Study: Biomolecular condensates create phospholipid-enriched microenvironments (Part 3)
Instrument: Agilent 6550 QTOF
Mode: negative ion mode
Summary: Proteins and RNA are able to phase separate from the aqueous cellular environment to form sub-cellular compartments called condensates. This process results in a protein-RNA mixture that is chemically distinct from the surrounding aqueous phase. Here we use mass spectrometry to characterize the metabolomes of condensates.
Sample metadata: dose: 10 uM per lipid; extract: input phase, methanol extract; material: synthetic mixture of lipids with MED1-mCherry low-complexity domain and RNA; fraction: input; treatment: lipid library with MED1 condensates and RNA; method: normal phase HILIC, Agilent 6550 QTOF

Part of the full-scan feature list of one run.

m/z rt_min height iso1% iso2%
118.993 1.22 4.5e4 - -
485.283 1.24 2.1e6 31 5
133.992 1.24 1.9e6 4 4
112.986 1.24 8.4e5 - -
171.011 1.24 4.7e5 9 -
68.995 1.24 1.4e5 - -
80.965 1.24 1.1e5 - -
169.018 1.24 1.1e5 - -
144.992 1.24 5.6e4 - -
182.980 1.24 5.6e4 - -
201.040 1.24 4.2e4 - -
461.108 1.24 4.0e4 - -
426.083 1.25 1.4e6 16 6
200.990 1.25 2.4e5 - -
463.100 1.25 2.1e5 19 -
349.096 1.25 8.0e4 - -
154.064 1.25 6.6e4 - -
135.895 1.25 4.1e4 - -
653.299 1.25 4.0e4 - -
777.372 1.27 2.2e5 41 12
493.079 1.27 1.1e5 - -
605.155 1.27 8.9e4 - -
403.066 1.28 3.3e5 14 7
139.004 1.28 9.4e4 - -
664.308 1.28 7.1e4 34 -
153.869 1.28 4.2e4 - -
946.350 1.30 7.1e5 58 18
636.276 1.30 8.0e4 30 -
681.268 1.30 6.5e4 43 -
608.245 1.30 6.4e4 - -
935.979 1.30 6.2e4 - -
709.299 1.30 6.0e4 38 -
903.334 1.30 4.4e4 56 42
580.215 1.30 3.9e4 - -
653.241 1.32 7.1e4 46 -
625.214 1.32 6.4e4 45 -
686.269 1.32 6.2e4 29 35
658.238 1.32 5.4e4 - -
422.229 1.32 5.2e4 - -
724.974 1.32 4.5e4 - -
257.939 1.32 4.4e4 - -
801.985 1.33 1.4e6 18 11
919.331 1.33 6.8e5 58 47
522.322 1.33 4.0e4 - -
774.965 1.35 2.4e5 19 44
783.994 1.35 4.7e4 - -
698.286 1.35 4.2e4 37 -
495.303 1.35 4.1e4 33 36
671.266 1.37 3.9e4 36 44
233.155 1.38 1.0e5 20 -
239.129 1.40 5.0e4 - -
337.142 1.40 4.2e4 - -
519.252 1.42 2.6e5 33 37
453.235 1.42 8.2e4 27 -
563.503 1.42 6.0e4 - -
334.001 1.42 4.5e4 - -
283.265 1.43 1.0e6 17 -
281.249 1.43 3.9e5 20 -
393.278 1.43 3.0e5 22 33
319.240 1.43 2.6e5 19 31
390.240 1.43 1.7e5 26 -
561.488 1.43 1.4e5 41 -
317.225 1.43 1.3e5 - -
426.216 1.43 1.2e5 24 34
410.222 1.45 4.8e6 22 31
437.241 1.45 1.6e6 23 4
255.234 1.45 1.5e6 17 -
61.988 1.45 1.3e6 - -
279.233 1.45 7.9e4 - -
369.981 1.45 5.5e4 - -
352.010 1.45 3.9e4 - -
372.304 1.47 4.1e5 26 36
227.202 1.47 2.8e5 - -
242.176 1.47 2.0e5 18 -
278.153 1.47 6.6e4 24 34
353.064 1.47 5.1e4 - -
374.245 1.47 4.0e4 - -
333.220 1.48 1.8e5 21 -
297.244 1.48 1.0e5 - -
285.039 1.48 5.5e4 - -
293.177 1.50 3.3e5 19 -
421.155 1.50 3.0e5 24 35
329.153 1.50 1.2e5 - -
404.293 1.50 1.0e5 27 32
345.148 1.50 1.0e5 - -
448.173 1.50 5.0e4 39 -
371.164 1.50 4.4e4 - -
331.149 1.50 4.2e4 - -
347.146 1.50 4.1e4 - -
309.171 1.52 3.0e5 18 -
269.140 1.52 1.3e5 20 -
129.024 1.52 9.5e4 - -
388.298 1.52 9.5e4 27 38
353.200 1.52 8.1e4 - -
121.030 1.52 6.5e4 - -
313.065 1.53 1.8e5 - -
253.145 1.53 7.0e4 - -
324.061 1.53 5.2e4 - -
289.123 1.53 4.7e4 - -
388.190 1.55 2.3e5 - -
352.213 1.55 2.1e5 - -
390.188 1.55 8.5e4 - -
420.288 1.55 5.2e4 32 -
406.304 1.55 4.8e4 - -
153.006 1.56 4.6e5 6 14
170.998 1.56 1.9e5 - -
190.979 1.56 1.7e5 - -
322.969 1.56 9.1e4 - -
324.967 1.56 4.6e4 - -
344.163 1.56 4.6e4 - -
438.031 1.58 3.1e5 17 49
605.156 1.58 1.9e5 24 7
465.049 1.58 6.8e4 - -
565.124 1.58 5.8e4 28 -
213.077 1.58 4.4e4 - -
363.995 1.60 2.6e5 16 66
183.067 1.60 1.2e5 - -
307.028 1.60 8.3e4 - -
259.022 1.60 5.3e4 - -
384.951 1.60 5.2e4 - -
391.012 1.60 4.5e4 29 -
309.023 1.60 4.4e4 - -
378.010 1.61 8.7e4 - -
380.008 1.61 4.6e4 - -
381.007 1.61 4.0e4 - -
186.967 1.63 2.5e6 6 42
34.968 1.63 6.2e5 - -
59.014 1.63 4.2e5 - -
326.031 1.63 3.4e5 - -
36.965 1.63 3.3e5 - -
211.011 1.63 2.6e5 - -
273.035 1.63 2.0e5 15 -
442.010 1.63 1.9e5 - -
234.005 1.63 1.9e5 - -
241.108 1.63 1.2e5 - -
444.006 1.63 1.0e5 - -
190.961 1.63 8.2e4 - -
190.015 1.63 6.5e4 - -
417.072 1.63 4.6e4 - -
288.013 1.65 3.0e5 14 41
218.992 1.65 6.2e4 - -
282.041 1.65 4.5e4 - -
338.963 1.67 1.5e6 11 47
548.018 1.67 1.2e6 22 62
423.040 1.67 1.1e6 16 18
214.989 1.67 3.8e5 - -
216.986 1.67 1.2e5 - -
472.026 1.67 1.1e5 30 -
490.960 1.67 9.8e4 - -
342.957 1.67 9.6e4 - -
495.044 1.67 7.8e4 - -
396.022 1.68 1.2e7 14 50
603.060 1.68 1.3e6 24 60
400.015 1.68 7.4e5 15 -
360.044 1.68 5.9e5 - -
412.017 1.68 2.0e5 - -
607.053 1.68 1.6e5 - -
362.040 1.68 1.1e5 - -
649.055 1.68 4.2e4 - -
170.083 1.70 1.9e5 - -
469.020 1.70 1.7e5 - -
964.110 1.70 1.5e5 - -
966.107 1.70 1.2e5 - -
426.033 1.70 1.1e5 - -
755.056 1.71 3.5e5 31 -
276.012 1.71 6.5e4 - -
291.086 1.73 2.3e7 18 3
246.003 1.73 1.1e5 - -
426.082 1.73 1.0e5 - -
247.093 1.73 9.6e4 - -
273.073 1.73 7.9e4 - -
210.027 1.73 5.8e4 - -
290.099 1.73 5.5e4 - -
215.067 1.73 4.7e4 - -
305.099 1.75 1.0e5 - -
721.502 1.76 5.8e4 - -
291.153 1.78 1.7e6 - -
410.001 1.78 6.5e4 - -
571.165 1.81 1.3e5 35 -
863.256 1.81 6.3e4 - -
198.955 1.85 6.1e4 - -
689.105 1.85 4.8e4 - -
330.919 1.86 2.2e5 25 45
258.921 1.86 1.3e5 - -
480.052 1.86 1.2e5 - -
482.051 1.86 6.9e4 - -
311.912 1.86 5.3e4 - -
329.923 1.86 4.9e4 - -
312.909 1.88 2.1e5 28 49
276.932 1.88 4.6e4 - -
336.899 1.90 8.7e4 - -
286.912 1.90 8.6e4 - -
232.925 1.90 5.2e4 - -
288.909 1.90 4.9e4 - -
209.935 1.91 1.6e5 - -
165.020 1.91 9.9e4 - -
172.958 1.91 9.2e4 - -
211.932 1.91 5.6e4 - -
212.930 1.91 4.6e4 - -
208.936 1.93 1.6e6 - -
210.933 1.93 6.1e5 - -
351.049 1.95 6.2e4 - -
369.059 1.95 4.6e4 - -
138.020 1.96 1.1e5 - -
130.958 1.96 6.7e4 - -
255.037 1.98 7.2e4 - -
327.034 1.98 6.4e4 - -
345.150 1.98 4.7e4 - -
417.072 1.98 4.5e4 - -
282.041 1.98 4.2e4 - -
154.966 2.00 2.5e5 - -
182.023 2.00 9.5e4 - -
293.176 2.00 8.5e4 - -
233.155 2.00 7.7e4 - -
261.015 2.00 5.4e4 - -
431.220 2.01 4.6e4 - -
344.163 2.04 5.4e4 - -
242.176 2.06 1.2e5 17 -
278.153 2.06 4.7e4 - -
328.054 2.10 4.2e4 - -
279.039 2.16 6.5e4 - -
344.998 2.16 6.4e4 - -
168.983 2.16 5.3e4 - -
691.398 2.19 5.8e4 46 -
315.042 2.21 1.8e5 - -
352.213 2.21 5.2e4 - -
343.996 2.23 4.4e5 - -
388.189 2.24 6.9e4 24 -
140.977 2.38 4.1e4 - -
276.012 2.39 4.9e4 - -
212.034 2.43 5.2e4 - -
305.023 2.48 1.0e5 15 46
388.016 2.48 4.1e4 - -
384.021 2.49 5.6e5 14 51
80.965 2.51 3.5e5 - -
110.976 2.51 1.6e5 - -
127.017 2.51 1.2e5 - -
129.015 2.51 4.3e4 - -
382.005 2.52 8.5e4 18 -
277.192 2.54 6.3e4 - -
276.138 2.56 1.1e5 16 32
260.143 2.56 6.2e4 - -
311.154 2.57 3.7e5 16 -
387.081 2.61 3.9e4 22 49
591.059 2.64 1.3e5 26 63
798.097 2.67 9.3e4 33 75
365.222 2.67 4.3e4 25 31
154.019 2.69 5.4e4 - -
89.025 2.71 4.4e4 - -
92.928 2.76 1.9e5 - -
94.925 2.76 1.2e5 - -
447.134 2.79 1.8e5 21 -
184.008 2.79 9.5e4 - -
152.003 2.79 9.1e4 - -
226.041 2.79 5.8e4 - -
184.996 2.81 4.0e6 5 8
343.996 2.81 8.6e5 13 3
497.168 2.81 5.2e5 26 12
192.052 2.81 4.9e5 - -
315.041 2.81 2.6e5 12 -
721.502 2.81 2.6e5 41 -
166.985 2.81 2.5e5 - -
335.048 2.81 2.1e5 14 -
91.040 2.81 1.9e5 - -
571.289 2.81 1.9e5 30 -
571.165 2.81 1.8e5 34 16
121.033 2.81 1.5e5 - -
124.992 2.81 1.5e5 - -
555.220 2.81 1.3e5 - -
483.151 2.81 1.1e5 24 -
182.980 2.81 1.0e5 - -
392.033 2.81 9.5e4 - -
519.149 2.81 8.1e4 - -
809.521 2.81 7.4e4 48 -
105.002 2.81 6.9e4 - -
163.025 2.81 6.4e4 - -
342.004 2.81 6.2e4 - -
215.033 2.81 5.9e4 - -
293.176 2.81 5.6e4 - -
228.029 2.81 5.5e4 - -
103.022 2.81 4.8e4 - -
511.183 2.81 4.2e4 - -
340.003 2.81 4.0e4 - -
286.969 2.82 1.1e5 - -
173.057 2.82 6.7e4 - -
739.224 2.82 6.7e4 - -
863.256 2.82 6.4e4 - -
290.099 2.82 5.1e4 - -
94.981 2.82 4.6e4 - -
134.895 2.84 3.7e5 - -
138.985 2.84 2.5e5 - -
188.983 2.84 2.0e5 - -
220.988 2.84 1.5e5 - -
136.892 2.84 1.3e5 - -
238.980 2.84 8.5e4 - -
252.996 2.84 7.5e4 - -
270.986 2.84 7.0e4 - -
1013.592 2.84 6.1e4 - -
202.998 2.84 4.8e4 - -
302.994 2.84 4.5e4 - -
285.001 2.84 4.3e4 - -
135.895 2.84 4.2e4 - -
103.004 2.84 3.9e4 - -
248.081 2.86 2.4e5 29 -
789.258 2.86 2.0e5 40 -
138.020 2.86 7.3e4 - -
241.073 2.86 4.9e4 - -
326.031 2.89 2.9e5 - -
234.005 2.89 1.5e5 - -
130.956 2.90 6.3e4 - -
424.063 2.94 1.0e5 - -
327.033 2.96 5.7e4 - -
137.036 2.96 5.4e4 - -
402.083 2.97 2.2e6 14 6
109.992 2.97 2.7e5 - -
190.016 2.97 5.1e4 - -
248.974 3.02 1.3e6 - -
414.081 3.04 4.8e4 - -
639.085 3.05 9.2e4 25 -
346.995 3.05 7.6e4 - -
483.041 3.05 4.0e4 - -
162.983 3.10 4.9e4 - -
105.019 3.12 7.8e4 - -
391.009 3.20 4.0e5 - -
392.011 3.29 9.7e4 - -
144.996 3.33 7.5e4 - -
194.993 3.38 5.4e4 - -
61.988 3.40 4.1e4 - -
112.986 3.42 2.9e5 - -
68.996 3.42 5.7e4 - -
289.275 3.57 4.8e4 - -
94.991 3.62 3.3e5 - -
125.002 3.78 1.3e6 2 -
152.987 4.01 5.2e5 5 -
289.271 4.03 5.1e4 - -
405.027 4.05 7.8e4 - -
112.938 4.06 3.6e5 - -
289.277 4.23 5.3e4 - -
247.093 4.38 9.0e4 - -
273.073 4.48 7.1e4 - -
294.091 4.54 6.3e4 - -
289.274 4.54 5.8e4 - -
116.929 4.63 1.0e5 - -
291.086 4.64 2.3e7 16 3
194.050 4.64 3.9e5 10 -
486.139 4.64 1.2e5 - -
123.044 4.84 1.5e5 - -
145.540 4.86 1.0e5 - -
145.039 4.87 9.3e5 - -
289.275 5.11 4.8e4 - -
152.987 5.58 6.5e5 5 -
1033.988 5.58 3.8e5 - -
445.076 5.58 7.1e4 - -
289.278 5.70 4.8e4 - -
405.027 5.75 7.4e4 - -
112.937 5.80 2.0e5 - -
138.983 6.07 6.8e4 - -
138.971 6.08 6.9e4 - -
170.082 6.08 4.7e4 - -
138.982 6.16 6.4e4 - -
1034.991 6.58 8.5e4 - -
289.274 6.58 5.0e4 - -
606.158 6.83 7.7e4 - -
605.156 6.88 3.3e5 - -
289.282 6.97 5.0e4 - -
289.277 7.01 4.9e4 - -
335.048 7.14 1.0e6 11 2
315.042 7.14 2.9e5 - -
161.021 7.16 3.3e5 - -
117.031 7.16 4.2e4 - -
289.277 7.34 4.6e4 - -
147.030 7.37 7.2e4 - -
249.061 7.50 6.3e4 - -
127.077 7.50 4.8e4 - -
171.067 7.52 4.0e5 10 -
551.066 7.60 4.1e4 - -
289.271 7.62 4.1e4 - -
919.227 7.64 7.8e4 - -
369.060 7.67 1.8e5 - -
187.063 7.67 7.1e4 - -
351.050 7.74 1.9e5 18 -
333.039 7.75 4.1e4 - -
187.097 7.85 5.5e4 - -
188.019 7.85 4.0e4 - -
192.088 7.87 3.2e5 - -
193.087 7.88 5.2e4 - -
216.985 7.90 6.1e4 - -
627.136 7.93 4.0e4 - -
111.009 7.95 7.1e4 - -
241.109 7.95 5.5e4 - -
173.009 7.95 4.0e4 - -
117.020 7.97 1.6e5 - -
170.082 7.97 8.0e4 - -
161.044 7.97 5.6e4 - -
389.005 8.00 2.0e5 13 -
313.065 8.03 1.9e5 13 -
160.026 8.07 8.7e5 - -
174.041 8.07 6.9e5 7 -
116.035 8.07 5.9e4 - -
171.067 8.10 5.9e5 10 -
